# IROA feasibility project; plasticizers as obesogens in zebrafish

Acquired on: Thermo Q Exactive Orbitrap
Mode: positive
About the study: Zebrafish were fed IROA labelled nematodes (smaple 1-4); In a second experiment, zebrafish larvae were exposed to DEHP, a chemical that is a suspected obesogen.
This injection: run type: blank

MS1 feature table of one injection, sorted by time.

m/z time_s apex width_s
99.513 59 1.9e4 5
125.965 61 2.0e4 29
88.076 64 1.1e5 6
103.526 64 1.7e4 28
80.050 65 2.0e4 6
82.022 67 2.3e4 15
142.959 67 2.0e4 6
81.014 68 5.2e4 29
70.514 68 2.5e4 1
106.539 70 3.7e4 88
166.986 70 1.6e4 13
103.061 70 2.0e4 4
103.520 70 1.9e4 4
115.029 71 2.4e4 4
70.514 73 2.9e4 25
142.959 73 1.9e4 3
114.022 73 1.6e4 5
90.503 74 3.6e4 35
88.076 74 1.2e5 11
103.061 75 1.8e4 8
99.513 76 3.2e4 7
99.506 76 2.6e4 205
82.022 77 2.4e4 3
142.959 78 2.4e4 2
94.045 78 1.8e4 12
195.968 79 9.4e4 430
82.022 80 3.2e4 4
155.987 81 1.6e4 8
105.531 83 1.8e4 38
88.076 83 1.1e5 1
90.548 83 3.6e4 34
82.022 85 2.4e4 3
88.076 85 1.2e5 3
107.070 86 2.6e4 3
124.097 86 2.0e4 3
90.504 87 3.6e4 59
103.061 87 1.7e4 6
88.076 88 1.1e5 2
125.965 89 1.7e4 5
82.537 90 1.3e5 9
103.061 90 1.9e4 5
142.959 90 2.5e4 5
93.024 91 1.6e4 5
88.076 94 1.1e5 11
125.965 95 1.6e4 3
179.493 95 1.9e4 38
142.959 97 2.1e4 4
85.028 99 2.4e4 29
70.514 100 2.7e4 12
88.076 101 1.1e5 2
93.024 101 1.6e4 6
90.976 102 9.7e4 71
89.071 102 3.8e4 4
82.537 104 1.0e5 5
88.076 105 1.1e5 4
130.050 105 5.4e4 4
90.548 105 3.6e4 103
82.537 107 9.0e4 2
70.514 109 2.2e4 6
103.061 109 1.9e4 10
82.537 110 9.7e4 7
125.965 112 1.9e4 3
88.076 114 9.7e4 1
70.514 114 1.7e4 3
103.061 115 1.9e4 6
125.965 117 1.8e4 1
82.537 117 9.0e4 15
139.050 118 1.6e4 4
88.076 118 1.1e5 7
104.519 121 2.9e4 3
117.052 121 2.1e4 4
75.026 121 5.2e4 4
88.076 122 1.0e5 3
93.037 122 4.7e4 5
125.978 122 1.6e4 38
103.061 123 1.9e4 6
125.965 124 2.0e4 3
79.520 125 1.0e5 73
81.014 125 5.6e4 125
82.022 125 2.7e4 16
70.514 126 2.4e4 12
88.076 127 1.1e5 12
139.497 127 1.6e4 12
142.959 128 2.0e4 5
104.523 130 3.8e4 1
102.021 130 2.8e4 1
93.016 130 2.4e4 2
70.514 130 1.9e4 3
79.516 130 1.9e4 9
82.022 132 2.3e4 16
125.965 132 1.8e4 4
132.102 132 1.6e4 4
85.028 133 2.2e4 38
103.061 134 1.9e4 14
82.537 135 7.8e4 63
84.081 135 6.2e4 16
90.976 140 8.8e4 5
88.076 141 1.0e5 2
103.061 141 1.9e4 7
90.504 142 3.3e4 9
125.965 143 1.7e4 3
88.076 144 1.1e5 6
104.523 144 1.6e4 3
103.061 147 1.8e4 3
72.009 149 1.6e4 3
88.076 149 9.7e4 1
103.061 149 1.8e4 3
70.514 149 2.4e4 23
102.535 150 3.4e4 28
88.076 151 1.0e5 5
132.102 151 1.8e4 5
82.022 153 2.5e4 9
90.976 154 8.9e4 9
88.076 155 1.1e5 12
103.061 156 1.9e4 7
90.020 156 7.1e4 356
125.965 157 2.1e4 5
142.959 158 2.3e4 3
70.514 161 2.2e4 23
90.976 161 9.0e4 7
203.959 163 2.0e4 194
90.504 163 2.9e4 11
178.950 168 1.6e4 227
88.076 168 1.1e5 5
95.031 168 2.2e4 7
125.965 168 1.7e4 4
102.535 170 3.0e4 4
102.535 172 3.1e4 5
139.051 173 3.4e4 5
88.076 174 1.1e5 5
88.076 177 9.9e4 3
82.022 179 2.3e4 19
104.523 179 1.7e4 3
88.076 180 1.1e5 2
142.959 181 1.8e4 3
157.973 182 9.5e4 346
97.534 182 2.4e4 6
92.522 182 1.3e5 110
88.076 182 1.0e5 9
70.514 183 2.1e4 14
93.024 183 1.6e4 1
125.965 183 1.8e4 3
121.037 183 1.9e4 39
122.924 184 2.8e4 348
104.519 184 1.9e4 6
89.025 186 2.1e4 3
90.976 188 8.6e4 21
97.534 188 2.3e4 22
142.959 188 2.3e4 7
103.061 190 1.9e4 23
98.955 193 2.5e4 267
85.028 195 2.3e4 41
175.090 195 1.8e4 114
70.514 196 2.3e4 49
79.520 197 8.1e4 73
101.034 197 3.3e4 49
89.021 199 2.1e4 3
88.076 199 1.1e5 7
88.076 201 1.0e5 3
125.965 205 1.9e4 4
97.526 206 2.3e4 33
142.959 206 2.2e4 3
85.028 207 2.1e4 11
115.028 208 1.6e4 9
145.000 208 4.9e4 341
172.951 208 2.5e4 8
79.520 209 8.8e4 28
160.973 209 4.4e4 339
102.535 209 3.6e4 32
104.523 209 3.5e4 1
90.548 209 3.0e4 96
102.021 209 2.7e4 2
93.015 209 2.5e4 1
125.965 210 1.8e4 2
90.504 211 3.2e4 59
88.076 214 1.0e5 12
140.486 214 1.7e4 8
99.526 215 2.8e4 7
125.978 215 1.7e4 64
102.535 216 3.3e4 16
82.022 218 2.2e4 23
125.965 218 1.8e4 3
88.076 219 1.1e5 6
82.022 220 1.8e4 2
142.989 221 2.4e4 95
97.534 224 2.1e4 22
88.525 226 1.1e5 358
90.976 226 9.0e4 59
103.061 226 2.6e4 26
82.022 226 2.5e4 7
88.076 228 1.1e5 11
256.908 229 1.9e4 67
136.931 231 2.8e4 325
82.022 232 2.4e4 20
123.044 233 5.0e4 348
102.535 233 2.9e4 11
88.076 233 1.0e5 6
142.959 233 2.3e4 5
125.965 234 1.9e4 2
125.032 236 2.9e4 314
